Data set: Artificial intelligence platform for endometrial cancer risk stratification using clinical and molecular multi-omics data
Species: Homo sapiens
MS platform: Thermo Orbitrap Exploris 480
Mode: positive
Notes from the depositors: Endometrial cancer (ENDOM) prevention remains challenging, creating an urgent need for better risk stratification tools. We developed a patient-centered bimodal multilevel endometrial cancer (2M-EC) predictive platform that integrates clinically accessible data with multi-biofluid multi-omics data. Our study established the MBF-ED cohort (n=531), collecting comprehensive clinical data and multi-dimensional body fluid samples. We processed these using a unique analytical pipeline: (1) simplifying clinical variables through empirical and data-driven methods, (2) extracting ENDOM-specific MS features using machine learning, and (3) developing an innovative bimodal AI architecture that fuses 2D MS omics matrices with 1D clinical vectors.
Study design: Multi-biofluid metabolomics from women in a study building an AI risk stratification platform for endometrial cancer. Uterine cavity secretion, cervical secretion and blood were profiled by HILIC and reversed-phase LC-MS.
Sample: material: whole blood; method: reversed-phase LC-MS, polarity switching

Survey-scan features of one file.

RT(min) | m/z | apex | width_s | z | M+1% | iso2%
9.48 | 618.182 | 8.6e5 | 15 | - | - | -
9.48 | 383.331 | 8.3e5 | 3 | - | - | -
9.48 | 565.444 | 8.1e5 | 7 | - | - | -
9.48 | 114.066 | 7.9e5 | 5 | - | - | -
9.48 | 419.316 | 7.3e5 | 4 | - | - | -
9.48 | 382.441 | 7.1e5 | 11 | - | - | -
9.48 | 302.269 | 6.3e5 | 11 | - | - | -
9.48 | 279.159 | 6.2e5 | 3 | - | - | -
9.48 | 289.285 | 6.2e5 | 6 | - | - | -
9.48 | 332.316 | 6.0e5 | 8 | - | - | -
9.48 | 623.500 | 5.5e5 | 4 | - | - | -
9.49 | 595.493 | 5.9e6 | 14 | 1 | 42 | -
9.49 | 277.285 | 1.3e6 | 8 | - | - | -
9.49 | 541.462 | 1.2e6 | 12 | - | - | -
9.49 | 610.503 | 9.2e5 | 7 | - | - | -
9.49 | 136.062 | 9.0e5 | 7 | - | - | -
9.49 | 817.586 | 7.6e5 | 5 | - | - | -
9.49 | 421.367 | 7.3e5 | 12 | - | - | -
9.49 | 128.143 | 6.9e5 | 8 | - | - | -
9.49 | 546.488 | 6.9e5 | 9 | - | - | -
9.49 | 447.383 | 5.5e5 | 13 | - | - | -
9.49 | 359.256 | 4.7e5 | 5 | - | - | -
9.50 | 529.424 | 4.4e6 | 5 | 1 | 33 | -
9.50 | 403.357 | 4.4e6 | 6 | 1 | 32 | -
9.50 | 144.138 | 2.3e6 | 47 | - | - | -
9.50 | 157.170 | 2.1e6 | 50 | - | - | -
9.50 | 433.331 | 1.4e6 | 6 | - | - | -
9.50 | 264.273 | 1.0e6 | 9 | - | - | -
9.50 | 539.447 | 9.3e5 | 7 | - | - | -
9.50 | 419.256 | 7.3e5 | 3 | - | - | -
9.50 | 450.365 | 5.7e5 | 15 | - | - | -
9.50 | 113.107 | 5.4e5 | 26 | - | - | -
9.51 | 76.039 | 2.7e6 | 13 | - | - | -
9.51 | 654.549 | 2.0e6 | 12 | - | - | -
9.51 | 87.100 | 1.8e6 | 42 | - | - | -
9.51 | 605.489 | 1.4e6 | 3 | - | - | -
9.51 | 371.316 | 1.2e6 | 3 | - | - | -
9.51 | 419.352 | 9.4e5 | 10 | - | - | -
9.51 | 397.310 | 9.4e5 | 3 | - | - | -
9.51 | 415.320 | 8.5e5 | 3 | - | - | -
9.51 | 393.298 | 7.9e5 | 4 | - | - | -
9.51 | 118.086 | 5.9e5 | 30 | - | - | -
9.52 | 336.326 | 1.4e6 | 3 | - | - | -
9.52 | 747.572 | 1.3e6 | 12 | - | - | -
9.52 | 142.123 | 5.5e5 | 39 | - | - | -
9.53 | 700.527 | 4.1e6 | 7 | 1 | 44 | 16
9.53 | 461.362 | 1.5e6 | 11 | - | - | -
9.53 | 507.432 | 4.9e5 | 10 | - | - | -
9.53 | 243.211 | 4.5e5 | 8 | - | - | -
9.53 | 554.461 | 4.1e5 | 4 | - | - | -
9.54 | 565.404 | 1.2e6 | 3 | - | - | -
9.54 | 114.091 | 4.6e5 | 25 | - | - | -
9.55 | 653.546 | 4.7e6 | 15 | - | - | -
9.55 | 297.242 | 3.4e6 | 11 | 1 | 21 | -
9.55 | 746.568 | 3.3e6 | 11 | - | - | -
9.55 | 702.213 | 2.0e6 | 3 | 1 | 45 | 37
9.55 | 592.493 | 1.2e6 | 4 | - | - | -
9.55 | 261.222 | 1.1e6 | 14 | - | - | -
9.55 | 633.448 | 7.3e5 | 13 | - | - | -
9.55 | 315.253 | 6.9e5 | 7 | - | - | -
9.55 | 559.507 | 4.8e5 | 5 | - | - | -
9.55 | 975.692 | 4.5e5 | 7 | - | - | -
9.55 | 542.465 | 4.3e5 | 13 | - | - | -
9.57 | 473.318 | 1.7e6 | 3 | - | - | -
9.57 | 355.070 | 7.1e5 | 3 | - | - | -
9.58 | 435.347 | 4.8e6 | 14 | 1 | 26 | -
9.58 | 612.519 | 1.1e6 | 7 | 1 | 42 | -
9.58 | 728.588 | 5.7e5 | 3 | - | - | -
9.58 | 798.602 | 4.7e5 | 17 | - | - | -
9.58 | 122.096 | 4.4e5 | 22 | - | - | -
9.59 | 633.520 | 1.3e6 | 21 | - | - | -
9.59 | 85.399 | 7.2e5 | 10 | - | - | -
9.59 | 794.558 | 4.4e5 | 5 | - | - | -
9.60 | 336.312 | 6.2e6 | 3 | 1 | 23 | -
9.60 | 407.388 | 7.5e5 | 3 | - | - | -
9.60 | 312.326 | 5.7e5 | 4 | - | - | -
9.60 | 720.553 | 5.0e5 | 10 | - | - | -
9.61 | 627.534 | 3.8e6 | 6 | 1 | 40 | 17
9.61 | 575.503 | 3.1e6 | 9 | 1 | 50 | -
9.61 | 88.076 | 2.8e6 | 13 | - | - | -
9.61 | 562.423 | 1.6e6 | 4 | - | - | -
9.61 | 497.420 | 6.3e5 | 3 | - | - | -
9.61 | 138.089 | 5.7e5 | 14 | - | - | -
9.61 | 684.562 | 5.6e5 | 4 | - | - | -
9.62 | 768.552 | 4.8e6 | 5 | 1 | 45 | 14
9.62 | 822.564 | 2.0e6 | 11 | 1 | 61 | -
9.62 | 645.496 | 8.4e5 | 4 | - | - | -
9.63 | 102.123 | 2.2e6 | 7 | - | - | -
9.63 | 83.060 | 1.8e6 | 61 | - | - | -
9.63 | 804.553 | 1.1e6 | 8 | 1 | 45 | -
9.63 | 540.448 | 5.9e5 | 12 | - | - | -
9.63 | 489.430 | 5.8e5 | 9 | - | - | -
9.63 | 536.407 | 5.0e5 | 5 | - | - | -
9.64 | 772.584 | 4.2e6 | 7 | 1 | 52 | 15
9.64 | 716.557 | 9.8e5 | 12 | - | - | -
9.64 | 145.097 | 5.5e5 | 61 | - | - | -
9.65 | 588.438 | 6.7e5 | 3 | - | - | -
9.66 | 836.615 | 5.5e6 | 8 | 1 | 51 | 14
9.66 | 790.560 | 1.3e6 | 5 | 1 | 52 | -
9.66 | 634.523 | 7.1e5 | 9 | - | - | -
